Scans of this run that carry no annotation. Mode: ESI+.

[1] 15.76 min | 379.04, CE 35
{"peakList": [[309.98, 31], [311.02, 100]]}

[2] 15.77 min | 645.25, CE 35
{"peakList": [[194.97, 4], [212.18, 2], [240.57, 2], [241.23, 2], [267.14, 16], [272.99, 2], [285.19, 18], [303.11, 100], [407.15, 2], [417.36, 7], [436.16, 3], [464.94, 58], [480.26, 2], [482.24, 2], [483.18, 9], [560.83, 2], [570.23, 2], [578.30, 6], [612.57, 7], [626.97, 45], [627.77, 6], [635.99, 3]]}

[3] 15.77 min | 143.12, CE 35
{"peakList": [[71.29, 2], [97.27, 3], [101.53, 2], [102.26, 5], [107.26, 2], [115.20, 3], [122.10, 3], [122.76, 7], [125.17, 100], [131.20, 1], [134.26, 1]]}

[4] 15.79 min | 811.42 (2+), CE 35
{"peakList": [[439.26, 2], [539.32, 2], [666.35, 17], [680.24, 45], [681.05, 9], [722.92, 10], [728.53, 3], [736.90, 100], [737.94, 5], [788.57, 17], [793.50, 8], [994.41, 2], [995.44, 3], [1065.40, 4], [1066.49, 7], [1067.46, 2], [1164.60, 9], [1165.54, 12], [1166.46, 6], [1221.50, 2], [1222.43, 6], [1223.62, 3]]}

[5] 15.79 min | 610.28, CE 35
{"peakList": [[195.11, 14], [196.16, 6], [224.00, 4], [236.16, 5], [237.19, 3], [337.27, 4], [365.18, 9], [366.24, 13], [368.21, 7], [369.24, 12], [397.25, 60], [398.32, 96], [414.40, 3], [435.52, 4], [436.26, 8], [437.24, 12], [448.25, 64], [449.23, 100], [577.34, 5], [578.30, 33], [592.13, 4], [593.25, 3]]}

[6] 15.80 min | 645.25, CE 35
{"peakList": [[191.26, 2], [267.12, 14], [285.23, 22], [287.31, 2], [303.09, 100], [366.31, 2], [417.13, 6], [421.20, 2], [433.48, 4], [436.17, 2], [464.95, 71], [483.09, 11], [498.31, 2], [547.05, 2], [562.33, 2], [570.04, 2], [582.01, 2], [582.95, 2], [619.32, 3], [626.47, 14], [627.14, 57], [632.95, 5]]}

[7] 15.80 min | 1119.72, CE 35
{"peakList": [[1004.69, 100]]}

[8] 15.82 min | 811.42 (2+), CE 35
{"peakList": [[308.26, 3], [666.31, 22], [679.96, 13], [680.57, 49], [722.82, 15], [723.53, 3], [728.10, 4], [736.83, 100], [737.48, 23], [788.34, 12], [789.06, 6], [793.68, 9], [801.98, 2], [994.47, 3], [995.48, 4], [1066.44, 7], [1067.37, 2], [1164.45, 11], [1165.48, 18], [1166.48, 6], [1222.53, 8], [1359.62, 3]]}

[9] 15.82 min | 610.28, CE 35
{"peakList": [[174.13, 4], [195.14, 14], [196.23, 8], [236.15, 6], [237.17, 3], [365.27, 7], [366.28, 13], [368.25, 6], [369.24, 8], [380.22, 3], [397.17, 50], [398.22, 98], [434.19, 3], [435.37, 3], [436.17, 7], [437.18, 11], [448.16, 45], [449.25, 100], [577.61, 6], [578.28, 33], [592.43, 4], [593.36, 2]]}

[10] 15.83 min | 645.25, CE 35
{"peakList": [[231.30, 5], [241.17, 3], [261.28, 3], [267.25, 30], [285.26, 34], [303.20, 100], [321.21, 4], [413.16, 4], [417.43, 6], [435.94, 6], [460.29, 3], [463.51, 7], [464.35, 5], [464.97, 84], [483.26, 9], [516.72, 5], [529.63, 5], [577.51, 8], [579.50, 4], [599.91, 3], [624.49, 6], [626.93, 79]]}

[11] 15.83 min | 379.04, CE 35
{"peakList": [[310.04, 37], [311.04, 100]]}

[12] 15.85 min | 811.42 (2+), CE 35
{"peakList": [[666.05, 13], [666.83, 6], [671.61, 3], [679.93, 20], [680.58, 50], [722.45, 4], [723.12, 14], [727.89, 5], [736.72, 100], [737.46, 26], [788.26, 10], [788.96, 9], [793.60, 10], [994.44, 3], [995.49, 3], [1065.47, 5], [1066.43, 6], [1164.50, 9], [1165.50, 16], [1166.54, 5], [1221.66, 5], [1222.56, 10]]}

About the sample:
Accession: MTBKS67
